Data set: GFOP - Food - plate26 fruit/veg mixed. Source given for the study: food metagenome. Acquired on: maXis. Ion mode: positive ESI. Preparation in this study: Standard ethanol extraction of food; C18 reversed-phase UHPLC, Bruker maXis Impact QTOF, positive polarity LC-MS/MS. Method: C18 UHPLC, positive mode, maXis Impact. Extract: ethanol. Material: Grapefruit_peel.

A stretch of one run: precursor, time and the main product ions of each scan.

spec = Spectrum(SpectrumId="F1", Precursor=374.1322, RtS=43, peakList=[(97.0276, 283), (98.9745, 165), (145.0468, 180), (158.9987, 232), (161.0263, 149), (163.0535, 186), (177.0036, 281), (182.9975, 151), (189.0014, 172), (201.0059, 170), (219.0137, 239), (237.0255, 170), (261.0669, 172), (279.0748, 999), (280.0810, 360), (297.0881, 352)])

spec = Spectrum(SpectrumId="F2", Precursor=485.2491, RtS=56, peakList=[(146.0589, 132), (159.0903, 64), (188.0691, 999), (189.0727, 174), (205.0964, 234)])

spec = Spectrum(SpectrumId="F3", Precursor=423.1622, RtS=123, peakList=[(145.0263, 240), (149.0605, 34), (150.0891, 30), (167.1160, 38), (177.0533, 999), (248.1259, 43), (343.1623, 112), (423.1624, 164)])

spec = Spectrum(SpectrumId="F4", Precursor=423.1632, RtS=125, peakList=[(145.0275, 224), (167.1168, 45), (177.0532, 999), (215.1374, 39), (343.1641, 173), (373.1707, 30), (423.1639, 413)])

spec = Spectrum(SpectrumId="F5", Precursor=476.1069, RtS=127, peakList=[(163.0376, 999), (164.0360, 46), (185.0216, 82), (201.0041, 39), (203.0269, 31), (219.0138, 38), (261.0204, 34), (266.0544, 37), (293.0415, 34), (302.0507, 51), (317.0843, 329), (329.0622, 48), (338.0629, 78)])

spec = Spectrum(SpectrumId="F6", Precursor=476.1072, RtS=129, peakList=[(158.9953, 44), (163.0371, 999), (164.0408, 121), (177.0033, 35), (185.0187, 119), (201.0048, 47), (219.0157, 34), (243.0123, 32), (261.0238, 40), (266.0545, 32), (279.0173, 33), (279.0381, 45), (293.0496, 45), (302.0555, 40), (317.0829, 266), (329.0654, 39), (338.0641, 79), (431.0924, 43)])

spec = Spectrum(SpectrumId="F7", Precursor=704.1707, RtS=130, peakList=[(163.0376, 118), (248.0417, 64), (272.0398, 54), (293.0522, 67), (302.0560, 87), (314.0666, 107), (329.0601, 135), (338.0637, 219), (339.0628, 51), (350.0696, 68), (395.0862, 64), (431.0911, 507), (432.0916, 49), (476.1069, 999), (477.1099, 178), (479.1085, 57), (513.0912, 135), (514.0977, 67)])

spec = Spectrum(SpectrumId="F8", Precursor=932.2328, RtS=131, peakList=[(163.0379, 67), (325.0918, 93), (476.1072, 174), (479.1159, 999), (480.1188, 148)])

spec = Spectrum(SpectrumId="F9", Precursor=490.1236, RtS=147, peakList=[(71.0485, 35), (85.0297, 51), (129.0559, 32), (163.0380, 999), (164.0418, 86), (185.0202, 135), (200.0322, 30), (219.0184, 34), (237.0256, 42), (255.0191, 32), (273.0563, 36), (325.0892, 38), (331.0985, 390), (345.0705, 38), (347.0645, 40)])

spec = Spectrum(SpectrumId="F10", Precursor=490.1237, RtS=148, peakList=[(163.0375, 999), (164.0414, 75), (185.0201, 71), (237.0250, 46), (255.0467, 30), (264.0437, 40), (291.0159, 35), (325.0931, 39), (331.1004, 282), (332.1021, 36), (345.0712, 75), (347.0687, 37), (490.1229, 45)])

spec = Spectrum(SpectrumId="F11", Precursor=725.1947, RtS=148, peakList=[(163.0396, 69), (264.0565, 54), (272.0476, 32), (273.0608, 70), (328.0793, 48), (336.0727, 106), (337.0860, 42), (345.0720, 164), (409.1147, 55), (417.0968, 60), (490.1229, 999), (491.1252, 124)])

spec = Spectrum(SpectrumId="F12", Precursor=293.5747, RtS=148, peakList=[(98.9751, 134), (107.0466, 50), (110.9745, 172), (112.9912, 52), (116.9841, 54), (119.0477, 72), (128.9843, 74), (137.0154, 99), (143.0014, 57), (146.0225, 58), (146.9950, 72), (149.0134, 104), (156.0211, 67), (163.0371, 999), (164.0385, 111), (191.0305, 60), (219.0132, 97), (237.0264, 69)])

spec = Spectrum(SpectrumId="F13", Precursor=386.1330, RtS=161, peakList=[(99.0450, 123), (103.0390, 369), (127.0366, 999), (145.0498, 287), (177.0455, 120), (245.0976, 179), (297.0847, 118), (321.0849, 182), (327.1433, 265), (329.1192, 229)])

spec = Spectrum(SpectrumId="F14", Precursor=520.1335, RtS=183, peakList=[(153.0528, 78), (193.0483, 999), (194.0515, 107), (201.0076, 68), (215.0302, 602), (233.0427, 115), (237.0280, 55), (270.0590, 59), (331.1000, 651), (332.0973, 48), (359.1290, 42), (377.0842, 98), (459.1787, 75)])

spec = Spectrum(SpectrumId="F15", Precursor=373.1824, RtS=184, peakList=[(371.1677, 107), (373.1825, 999)])

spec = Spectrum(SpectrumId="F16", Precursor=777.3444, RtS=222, peakList=[(109.0292, 25), (127.0381, 38), (145.0490, 54), (160.0750, 25), (163.0389, 51), (177.0571, 27), (187.0568, 22), (205.1335, 84), (207.0965, 21), (231.1009, 76), (253.0691, 37), (271.0744, 34), (349.0919, 24), (390.1681, 55), (552.2217, 34), (615.2943, 142), (616.2957, 51), (777.3442, 999)])

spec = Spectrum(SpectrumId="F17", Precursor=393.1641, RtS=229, peakList=[(109.0253, 48), (116.0311, 48), (131.0501, 82), (133.0589, 187), (159.0430, 96), (177.0542, 47), (187.0375, 68), (189.0530, 999), (190.0562, 119), (201.0521, 109), (203.0664, 45), (228.0782, 40), (243.0999, 513), (244.1040, 112), (261.1126, 60)])

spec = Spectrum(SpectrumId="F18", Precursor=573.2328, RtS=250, peakList=[(103.0544, 58), (130.0829, 36), (131.0475, 999), (132.0500, 84), (163.0379, 34), (163.0743, 581), (164.0775, 80), (189.0902, 117), (207.0972, 60), (231.1003, 335), (232.1048, 43), (243.1006, 58), (249.1095, 55), (361.1455, 87), (389.1416, 49), (528.2040, 129), (529.2076, 41), (571.2753, 50)])

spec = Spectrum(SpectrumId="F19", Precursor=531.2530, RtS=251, peakList=[(139.0378, 999), (140.0399, 55), (189.0527, 528), (190.0569, 376), (191.0594, 45), (237.1471, 134), (243.0993, 163), (244.1042, 159), (245.1072, 44), (261.1101, 278), (262.1141, 328), (263.1153, 69)])

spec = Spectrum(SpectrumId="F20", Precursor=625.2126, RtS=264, peakList=[(317.1000, 75), (475.9911, 36), (477.9878, 59), (540.0046, 136), (558.0161, 52), (622.0285, 999), (623.0317, 232)])

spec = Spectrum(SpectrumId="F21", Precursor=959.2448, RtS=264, peakList=[(109.0278, 101), (127.0378, 411), (145.0474, 173), (163.0371, 999), (164.0414, 96), (187.0564, 84), (193.0479, 86), (245.0999, 89), (253.0667, 159), (271.0799, 209), (289.0902, 60), (347.0753, 651), (348.0780, 146), (409.1083, 70), (415.1265, 56), (433.1126, 379), (434.1151, 78), (451.1211, 53)])

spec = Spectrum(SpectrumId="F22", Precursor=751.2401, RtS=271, peakList=[(131.0463, 19), (163.0761, 56), (177.0531, 29), (185.0434, 24), (207.0639, 22), (261.1106, 25), (283.0991, 36), (291.1656, 23), (301.1025, 52), (429.1341, 20), (491.1383, 59), (492.1429, 25), (513.2435, 104), (591.2159, 20), (607.2031, 23), (689.2429, 47), (691.2140, 19), (751.2424, 999)])

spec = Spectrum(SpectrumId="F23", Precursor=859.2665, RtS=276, peakList=[(109.0275, 149), (127.0377, 500), (145.0477, 201), (163.0373, 999), (164.0406, 75), (187.0579, 49), (205.0684, 56), (227.0903, 62), (245.1002, 72), (247.0949, 179), (248.0982, 61), (253.0698, 108), (271.0796, 201), (289.0906, 81), (409.1134, 91), (433.1132, 386), (434.1139, 89), (451.1243, 87)])

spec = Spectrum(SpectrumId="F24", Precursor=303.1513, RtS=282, peakList=[(191.0774, 26), (194.1155, 26), (197.0746, 25), (212.0984, 28), (218.0996, 31), (220.0944, 27), (226.0948, 29), (240.1155, 28), (250.1032, 66), (256.1010, 156), (265.1062, 234), (279.1395, 39), (285.1406, 27), (288.1465, 132), (289.1503, 32), (294.1461, 396), (295.1463, 28), (303.1509, 999)])

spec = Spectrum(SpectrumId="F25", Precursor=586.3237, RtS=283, peakList=[(294.1457, 73), (303.1516, 999), (304.1533, 85), (327.2003, 34), (355.1975, 45), (448.2517, 43), (454.2661, 31), (559.3204, 75), (561.3359, 174), (562.3439, 33), (571.3205, 212), (572.3239, 58), (575.2862, 37), (577.3167, 84), (577.8196, 57), (586.3230, 720)])

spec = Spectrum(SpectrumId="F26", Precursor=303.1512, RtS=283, peakList=[(177.0784, 39), (183.0778, 27), (186.0828, 26), (189.0548, 50), (191.0760, 43), (197.0750, 40), (212.0976, 41), (219.0878, 36), (225.1062, 31), (250.1017, 110), (251.1067, 31), (256.0999, 150), (265.1070, 258), (285.1401, 34), (288.1459, 148), (289.1534, 40), (294.1461, 366), (303.1518, 999)])

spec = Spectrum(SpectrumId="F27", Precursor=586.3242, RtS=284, peakList=[(242.1130, 49), (294.1458, 81), (303.1516, 999), (304.1541, 64), (327.2011, 45), (355.1944, 38), (448.2528, 44), (454.2663, 32), (543.3260, 46), (559.3214, 92), (561.3367, 233), (562.3408, 44), (571.3211, 325), (572.3292, 79), (575.2845, 71), (577.3188, 105), (577.8217, 72), (586.3246, 654)])

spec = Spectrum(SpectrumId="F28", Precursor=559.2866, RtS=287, peakList=[(139.0376, 999), (140.0419, 101), (265.1772, 178)])

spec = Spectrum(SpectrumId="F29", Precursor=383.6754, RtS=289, peakList=[(107.0474, 55), (239.1030, 63), (304.1293, 88), (312.1332, 41), (313.1370, 65), (318.1321, 41), (326.1604, 85), (354.6726, 37), (360.6705, 76), (361.1673, 41), (368.6689, 163), (369.1674, 86), (369.6797, 150), (370.6775, 36), (374.6700, 415), (375.1711, 174), (375.6701, 57), (383.6748, 999)])

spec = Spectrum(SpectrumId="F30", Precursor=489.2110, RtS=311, peakList=[(386.1175, 59), (414.1547, 84), (458.0703, 40), (458.1448, 999), (459.1458, 217), (460.1497, 60), (473.1688, 76), (474.1769, 58)])
